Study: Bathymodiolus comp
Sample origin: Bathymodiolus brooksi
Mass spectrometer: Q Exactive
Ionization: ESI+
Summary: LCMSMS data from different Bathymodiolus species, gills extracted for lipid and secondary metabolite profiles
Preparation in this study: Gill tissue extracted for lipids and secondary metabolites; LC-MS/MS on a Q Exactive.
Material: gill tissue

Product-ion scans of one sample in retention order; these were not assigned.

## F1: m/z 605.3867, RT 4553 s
80.9484 6
82.9452 1
90.9771 7
128.9533 1
158.9647 3
166.1812 1
206.8936 3
216.9227 13
226.9505 4
406.3104 1
545.3344 1
605.3873 100

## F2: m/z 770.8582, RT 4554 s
80.9484 8
90.9771 36
158.9639 28
184.0731 12
216.9223 18
226.9516 93
454.7262 9
468.7390 32
480.7583 9
481.7564 13
482.7536 100
483.7522 8
496.7703 82
497.7674 8
498.7484 12
516.7579 12
558.8055 10
572.8205 16

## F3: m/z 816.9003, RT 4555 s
80.9484 28
86.0970 23
90.9771 100
146.9817 26
158.9644 45
216.9227 43
226.9514 78
386.7853 25
400.8000 31
414.8174 30
423.8307 29
428.8311 28
437.8495 23
469.2701 26
481.8718 13
482.7549 14
495.8892 80
496.7725 49

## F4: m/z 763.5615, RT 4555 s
80.9483 6
90.9772 23
120.9663 13
158.9641 16
164.0081 15
198.9742 100
216.9230 10
216.9846 8
218.9198 16
226.9515 35
271.0940 7
299.1955 6
435.1878 9
487.2426 7
622.4856 7
623.5011 15
748.5362 9
763.5640 20

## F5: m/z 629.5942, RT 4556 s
59.0500 3
80.9483 18
82.9455 5
90.9771 51
158.9639 29
216.9232 19
218.9202 8
226.9515 34
240.2322 83
241.2359 3
268.2632 100
269.2678 4
290.2449 3
301.1408 16
301.2844 34
329.3168 27
350.9871 3
610.5920 3

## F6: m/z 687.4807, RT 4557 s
80.9483 7
90.9771 18
121.0092 1
151.9850 5
158.9642 10
169.9955 21
198.9574 2
216.9224 9
218.9204 10
226.9512 13
250.8969 1
358.8538 1
378.1934 1
547.4660 1
554.5463 1
687.4814 100

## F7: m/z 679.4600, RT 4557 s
80.9484 3
90.9771 8
148.0135 3
158.9641 4
216.9238 3
226.9515 5
516.6501 3
528.6855 6
534.6601 3
546.6717 2
548.6768 4
554.4907 3
560.7153 3
562.6909 8
576.7070 11
577.7056 3
578.6880 3
679.4600 100

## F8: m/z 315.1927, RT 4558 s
62.9825 6
70.0658 5
84.0814 4
102.9487 7
116.9641 5
144.9946 6
163.0056 9
215.0895 5
240.2325 5
254.2118 100
254.2481 57
255.1570 5
255.2148 7
268.2635 5
269.2667 36
270.2429 9
270.2700 4
308.8091 4

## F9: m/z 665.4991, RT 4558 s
62.9825 3
80.9483 6
90.9771 13
130.0029 23
148.0134 100
158.9642 9
198.9569 10
216.9228 8
218.9208 4
226.9515 13
500.4802 3
530.6661 3
540.4753 65
541.4796 9
548.6760 8
558.4857 81
559.4894 13
562.6929 4

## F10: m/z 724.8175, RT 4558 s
80.9484 16
90.9771 49
158.9642 27
198.9570 15
216.9233 22
226.9521 42
440.7084 17
454.7231 64
468.7388 100
482.7543 76
504.7807 26
519.7642 17
542.7083 20
544.7910 15
548.6774 18
562.6967 26
576.7066 28
590.7256 20

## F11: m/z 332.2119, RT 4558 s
98.9846 3
268.2634 3
269.2668 9
270.2699 33
271.2727 3
322.9024 2
332.2122 100

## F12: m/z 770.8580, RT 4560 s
80.9484 10
90.9771 34
158.9641 29
184.0731 15
216.9228 16
226.9516 100
307.1367 10
454.7223 10
468.7387 41
481.7587 12
482.7540 91
483.7524 11
495.7736 7
496.7701 74
497.7690 8
498.7497 13
516.7582 12
572.8206 17

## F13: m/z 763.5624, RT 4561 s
90.9772 10
120.9664 6
158.9642 6
164.0085 8
198.9742 45
216.9219 5
218.0549 8
218.9198 8
219.0614 6
226.9515 17
243.0626 11
257.0782 19
271.0940 37
272.0988 11
487.2429 5
747.5334 20
748.5350 29
763.5643 100

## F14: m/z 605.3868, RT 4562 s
62.9826 1
80.9485 8
82.9450 1
90.9772 8
128.9525 1
137.1601 1
158.9641 4
206.8949 3
216.9227 13
226.9515 6
382.2962 1
405.8751 1
605.3873 100

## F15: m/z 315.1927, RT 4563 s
62.9825 6
70.0653 4
84.0808 4
102.9485 5
116.9635 5
144.9955 6
163.0053 6
197.9187 4
240.2318 8
254.2095 100
254.2459 54
255.1549 5
255.2162 7
255.2485 4
268.2618 4
269.2668 37
270.2403 8
308.8059 5

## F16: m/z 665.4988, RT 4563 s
62.9825 3
66.9618 6
80.9483 3
90.9772 15
101.9717 2
130.0030 23
148.0134 100
158.9640 8
198.9570 10
216.9223 7
226.9517 12
530.6651 2
540.4755 65
541.4795 10
548.6759 8
558.4855 82
559.4895 12
562.6926 4

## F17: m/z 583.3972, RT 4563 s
80.9483 8
82.9452 2
90.9771 21
107.9670 3
158.9524 2
158.9640 14
167.0554 2
226.9516 13
237.3006 2
243.9429 2
311.1281 2
399.1745 2
419.8038 2
456.1074 2
458.0179 2
499.6723 2
515.2635 12
583.3973 100

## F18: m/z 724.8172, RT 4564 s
90.9771 53
158.9641 31
198.9571 21
216.9230 17
218.9205 16
226.9517 42
440.7089 19
454.7219 68
468.7381 100
482.7540 95
484.7363 22
502.7462 21
504.7776 39
549.8111 25
556.7183 28
562.6917 23
576.7100 37
590.7222 21

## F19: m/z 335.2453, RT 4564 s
62.9826 22
80.9485 19
90.9771 18
201.8647 10
208.8825 8
219.8756 23
226.8948 8
236.8779 7
238.2167 63
250.8940 12
253.8813 8
254.8886 10
274.1933 100
275.1969 8
303.1410 36
308.8073 14
309.8159 8
324.8986 8

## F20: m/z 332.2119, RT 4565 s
98.9846 3
268.2637 4
269.2669 10
270.2699 33
271.2728 3
322.9023 2
332.2123 100

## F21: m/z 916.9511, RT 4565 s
80.9484 23
90.9771 82
146.9827 14
158.9642 46
216.9227 31
226.9517 86
319.8340 10
333.8503 9
337.8450 20
351.8594 22
381.8706 41
395.8859 100
409.9028 59
440.7906 11
454.8067 18
470.8054 10
484.8184 10
512.8516 10

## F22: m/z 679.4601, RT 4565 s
80.9485 3
90.9771 6
158.9643 4
216.9228 3
226.9511 4
339.1590 2
516.6500 3
528.6885 6
534.6591 3
546.6710 2
548.6767 4
560.7145 3
562.6913 8
572.5057 2
576.7090 10
577.7073 3
578.6892 2
679.4608 100

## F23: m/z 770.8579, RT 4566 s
66.9081 12
80.9484 9
90.9771 32
158.9642 28
184.0732 15
216.9230 18
226.9516 96
468.7379 48
480.7561 10
481.7582 14
482.7542 100
483.7567 10
495.7755 10
496.7699 83
498.7499 12
516.7570 13
558.8030 11
572.8218 21

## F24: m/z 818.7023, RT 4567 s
77.9695 18
80.9486 17
86.0973 5
90.9774 36
146.9824 14
158.9640 19
198.9750 4
206.8941 4
216.9236 81
226.9523 73
342.8707 5
352.8993 4
374.7867 4
414.8189 4
495.8947 4
540.4780 92
541.4811 12
818.7007 100

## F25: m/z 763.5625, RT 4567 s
67.0386 7
198.9757 4
205.0474 1
206.0559 2
218.0561 1
219.0644 5
243.0640 11
257.0797 11
258.0849 2
271.0951 18
272.1017 8
272.1285 1
436.8273 1
690.7326 1
747.5336 9
748.5392 15
749.5377 2
763.5662 100

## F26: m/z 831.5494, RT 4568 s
60.0815 5
80.9484 16
90.0918 4
90.9770 64
95.0857 4
146.9820 18
158.9644 35
198.9741 71
216.9225 27
218.9197 30
226.9516 79
227.9541 5
301.1412 8
435.1889 7
763.4426 36
763.5630 100
764.4434 7
764.5736 26

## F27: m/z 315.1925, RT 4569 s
62.9825 7
70.0658 4
84.0815 5
102.9486 7
116.9644 5
144.9953 5
163.0058 8
197.9202 4
240.2319 7
254.2121 100
254.2483 57
255.1568 5
255.2144 6
255.2515 4
268.2645 6
269.2669 39
270.2433 8
270.2711 4

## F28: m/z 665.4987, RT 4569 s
62.9825 4
80.9485 7
90.9771 14
130.0030 21
148.0134 100
158.9641 9
198.9572 14
216.9231 9
226.9514 11
530.6656 2
534.6587 3
540.4756 64
541.4802 10
548.6761 9
549.6763 3
558.4858 85
559.4915 10
562.6920 5

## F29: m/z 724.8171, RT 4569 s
66.9626 27
90.9771 46
158.9642 29
226.9514 29
454.7235 61
468.7384 100
482.7546 91
484.7355 19
504.7788 32
505.7554 16
519.7654 19
542.7023 19
548.6763 21
549.8119 19
556.7169 23
562.6915 39
576.7056 37
590.7197 24

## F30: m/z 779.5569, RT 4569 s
90.9771 13
120.9673 6
146.9818 14
158.9639 8
226.9520 12
243.0634 18
257.0783 11
271.0934 12
287.0890 40
288.0953 8
689.5325 7
705.5210 25
706.5301 7
719.5408 7
747.5331 26
763.5288 15
764.5320 12
779.5577 100
